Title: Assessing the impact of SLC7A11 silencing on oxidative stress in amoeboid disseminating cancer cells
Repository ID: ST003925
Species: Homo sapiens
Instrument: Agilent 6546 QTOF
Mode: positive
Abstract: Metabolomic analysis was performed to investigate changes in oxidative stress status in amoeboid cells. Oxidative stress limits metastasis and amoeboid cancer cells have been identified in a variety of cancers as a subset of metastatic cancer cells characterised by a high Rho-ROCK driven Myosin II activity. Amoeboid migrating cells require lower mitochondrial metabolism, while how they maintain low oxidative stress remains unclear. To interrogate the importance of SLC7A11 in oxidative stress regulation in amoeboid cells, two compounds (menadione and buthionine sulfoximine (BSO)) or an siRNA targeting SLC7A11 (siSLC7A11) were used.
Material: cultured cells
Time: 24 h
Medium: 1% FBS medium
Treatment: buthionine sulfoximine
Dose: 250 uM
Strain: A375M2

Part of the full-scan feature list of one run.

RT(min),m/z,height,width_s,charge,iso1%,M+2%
2.50,126.936,1.2e4,19,-,-,-
2.50,236.909,6.1e3,24,-,-,-
2.52,278.905,1.4e4,84,-,-,-
2.52,117.931,1.3e4,60,-,-,-
2.52,510.825,5.9e3,59,-,-,-
2.52,264.898,5.3e3,51,-,-,-
2.54,358.882,4.3e3,23,-,-,-
2.55,224.886,6.1e3,27,-,-,-
2.57,302.891,1.4e4,71,-,-,-
2.59,233.890,6.6e3,40,-,-,-
2.59,550.874,4.8e3,10,-,-,-
2.60,296.916,7.5e3,40,-,-,-
2.60,160.180,6.6e3,8,-,-,-
2.60,226.896,5.4e3,61,-,-,-
2.60,959.961,5.1e3,23,-,-,-
2.60,394.872,4.8e3,37,-,-,-
2.62,215.921,4.7e3,11,-,-,-
2.62,802.737,4.6e3,10,-,-,-
2.64,642.738,5.0e3,61,-,-,-
2.64,648.759,4.8e3,11,-,-,-
2.65,214.927,1.8e4,8,-,-,-
2.65,298.869,1.4e4,57,-,-,-
2.65,304.886,6.3e3,51,-,-,-
2.65,198.961,5.1e3,11,-,-,-
2.65,252.865,4.5e3,18,-,-,-
2.67,176.979,9.6e3,22,-,-,-
2.67,380.866,4.8e3,72,-,-,-
2.69,228.923,7.5e3,115,-,-,-
2.69,174.877,4.4e3,55,-,-,-
2.72,216.896,4.3e3,21,-,-,-
2.72,413.851,4.2e3,9,-,-,-
2.74,197.923,9.7e3,6,-,-,-
2.74,550.867,7.3e3,26,-,-,-
2.74,206.929,6.3e3,7,-,-,-
2.74,413.847,5.4e3,9,-,-,-
2.74,225.901,5.1e3,15,-,-,-
2.74,306.890,4.5e3,24,-,-,-
2.74,394.838,4.2e3,26,-,-,-
2.75,356.891,8.3e3,14,1,25,28
2.75,418.865,7.9e3,24,-,-,-
2.75,146.173,5.5e3,12,-,-,-
2.77,396.885,1.5e4,15,1,22,-
2.77,594.807,6.2e3,12,-,-,-
2.77,190.933,5.6e3,10,-,-,-
2.77,420.849,4.7e3,7,-,-,-
2.77,594.819,4.6e3,14,-,-,-
2.77,596.803,4.1e3,12,-,-,-
2.79,189.935,1.3e4,11,2,35,-
2.79,297.906,9.8e3,10,2,54,-
2.79,216.950,8.4e3,13,-,-,-
2.79,378.862,7.3e3,12,1,33,-
2.79,572.834,5.3e3,9,-,-,-
2.79,338.883,4.9e3,11,-,-,-
2.79,465.846,4.7e3,10,-,-,-
2.80,111.957,1.5e4,11,-,-,-
2.80,220.921,1.3e4,14,-,-,-
2.80,220.909,1.2e4,11,-,-,-
2.80,308.891,1.1e4,10,2,58,-
2.80,298.900,7.6e3,10,2,33,-
2.80,103.943,7.4e3,11,-,-,-
2.80,201.918,6.7e3,10,-,-,-
2.80,124.961,6.5e3,10,-,-,-
2.80,408.854,4.9e3,6,2,52,-
2.80,249.906,4.7e3,11,-,-,-
2.80,221.909,4.4e3,10,-,-,-
2.80,260.893,4.2e3,8,-,-,-
2.80,161.926,4.2e3,10,-,-,-
2.80,260.896,4.1e3,12,-,-,-
2.82,286.914,1.8e4,12,1,28,-
2.82,120.953,1.5e4,13,-,-,-
2.82,162.919,1.1e4,11,-,-,-
2.82,244.945,9.4e3,11,-,-,-
2.82,288.897,7.9e3,13,-,-,-
2.82,102.951,6.1e3,13,-,-,-
2.82,298.906,5.9e3,11,-,-,-
2.82,190.929,5.6e3,10,-,-,-
2.82,334.901,5.5e3,11,-,-,-
2.82,120.962,5.2e3,8,-,-,-
2.82,261.948,4.4e3,13,-,-,-
2.82,419.841,4.2e3,9,-,-,-
2.82,486.831,4.1e3,10,-,-,-
2.84,266.926,1.8e4,14,-,-,-
2.84,307.941,1.4e4,11,-,-,-
2.84,210.923,1.2e4,10,2,37,-
2.84,144.946,1.1e4,11,-,-,-
2.84,130.949,1.1e4,12,-,-,-
2.84,221.956,7.9e3,12,-,-,-
2.84,119.964,7.5e3,11,-,-,-
2.84,145.446,6.6e3,8,-,-,-
2.84,145.945,5.6e3,10,-,-,-
2.84,334.890,4.8e3,11,-,-,-
2.84,336.894,4.7e3,11,-,-,-
2.84,142.922,4.6e3,11,-,-,-
2.85,209.924,2.3e4,10,2,43,-
2.85,267.915,2.2e4,10,-,-,-
2.85,183.963,2.1e4,8,-,-,-
2.85,200.919,1.4e4,11,2,44,-
2.85,309.889,8.6e3,10,-,-,-
2.85,243.912,6.7e3,9,2,50,-
2.85,258.917,6.0e3,13,-,-,-
2.85,317.877,5.3e3,11,-,-,-
2.85,480.823,4.8e3,7,-,-,-
2.85,448.868,4.7e3,6,1,47,-
2.85,122.466,4.6e3,11,-,-,-
2.85,206.894,4.5e3,10,-,-,-
2.85,238.919,4.4e3,10,-,-,-
2.87,184.959,1.8e4,9,1,20,-
2.87,138.972,8.1e3,9,-,-,-
2.87,464.847,7.5e3,12,1,46,62
2.87,244.911,6.6e3,7,-,-,-
2.87,316.879,6.6e3,11,-,-,-
2.87,300.876,5.4e3,13,1,32,-
2.87,118.974,5.4e3,11,-,-,-
2.87,222.907,5.1e3,10,-,-,-
2.87,289.897,4.8e3,12,-,-,-
2.87,101.964,4.6e3,11,-,-,-
2.87,309.939,4.3e3,11,-,-,-
2.87,310.880,4.3e3,10,-,-,-
2.89,268.912,2.1e4,11,1,18,10
2.89,109.943,1.7e4,76,-,-,-
2.89,108.962,1.7e4,9,-,-,-
2.89,118.947,1.4e4,14,-,-,-
2.89,111.459,1.3e4,11,-,-,-
2.89,101.953,1.3e4,10,-,-,-
2.89,217.913,1.2e4,7,2,30,-
2.89,131.471,8.3e3,11,-,-,-
2.89,208.908,8.1e3,9,-,-,-
2.89,104.940,7.6e3,12,-,-,-
2.89,143.969,6.4e3,11,-,-,-
2.89,251.901,6.4e3,6,2,33,-
2.89,115.956,5.5e3,12,-,-,-
2.89,308.942,5.2e3,10,-,-,-
2.89,122.951,4.5e3,13,-,-,-
2.89,160.932,4.5e3,8,-,-,-
2.89,305.895,4.3e3,13,-,-,-
2.89,267.927,4.2e3,12,-,-,-
2.90,218.911,7.3e3,6,-,-,-
2.90,236.887,6.4e3,7,-,-,-
2.90,298.866,6.3e3,10,-,-,-
2.90,268.923,5.6e3,14,-,-,-
2.90,190.899,5.6e3,7,-,-,-
2.90,350.866,4.4e3,10,-,-,-
2.90,102.961,4.2e3,12,-,-,-
2.92,202.911,5.4e3,13,-,-,-
2.94,310.891,1.4e4,6,1,27,-
2.94,328.269,8.0e3,5,-,-,-
2.94,304.883,5.1e3,8,-,-,-
2.94,326.865,4.3e3,5,-,-,-
2.95,126.127,1.9e4,6,-,-,-
2.95,332.873,1.5e4,3,-,-,-
2.95,406.947,1.2e4,4,-,-,-
2.95,263.145,1.1e4,7,-,-,-
2.95,468.847,9.5e3,6,-,-,-
2.95,400.860,9.5e3,4,-,-,-
2.95,224.905,7.7e3,6,-,-,-
2.95,160.180,7.5e3,5,-,-,-
2.95,143.153,6.9e3,4,-,-,-
2.95,536.835,6.7e3,7,-,-,-
2.95,416.836,4.1e3,5,-,-,-
2.97,600.281,2.0e4,6,1,33,-
2.97,582.271,1.7e4,4,1,29,-
2.97,164.920,1.5e4,4,-,-,-
2.97,272.943,1.4e4,4,-,-,-
2.97,288.920,8.3e3,5,-,-,-
2.97,816.840,7.5e3,4,-,-,-
2.97,612.878,7.3e3,3,-,-,-
2.97,672.809,7.2e3,4,-,-,-
2.97,408.918,6.8e3,4,-,-,-
2.97,748.853,6.8e3,4,-,-,-
2.97,740.802,6.3e3,5,-,-,-
2.97,300.893,5.3e3,5,-,-,-
2.97,776.803,4.8e3,4,-,-,-
2.97,944.761,4.6e3,4,-,-,-
2.97,476.904,4.6e3,4,-,-,-
2.97,265.144,4.1e3,5,-,-,-
2.99,162.950,8.3e3,6,-,-,-
2.99,604.828,5.7e3,5,-,-,-
2.99,280.872,5.5e3,5,-,-,-
2.99,514.872,5.0e3,5,-,-,-
2.99,876.773,4.8e3,4,-,-,-
3.00,906.822,2.4e4,5,1,19,-
3.00,898.763,2.1e4,4,-,-,-
3.00,974.809,2.1e4,5,1,18,-
3.00,966.750,1.7e4,4,-,-,-
3.00,1034.739,1.5e4,4,-,-,-
3.00,1042.794,1.3e4,5,-,-,-
3.00,1102.726,1.2e4,4,-,-,-
3.00,332.885,1.2e4,6,-,-,-
3.00,1110.783,1.0e4,5,-,-,-
3.00,446.885,9.6e3,5,-,-,-
3.00,1238.701,9.0e3,4,-,-,-
3.00,718.834,8.0e3,5,-,-,-
3.00,294.938,7.4e3,5,-,-,-
3.00,914.736,7.2e3,5,-,-,-
3.00,378.899,7.0e3,5,-,-,-
3.00,778.761,7.0e3,4,-,-,-
3.00,582.859,7.0e3,5,-,-,-
3.00,846.744,6.9e3,4,-,-,-
3.00,400.872,6.9e3,6,-,-,-
3.00,650.848,6.7e3,4,-,-,-
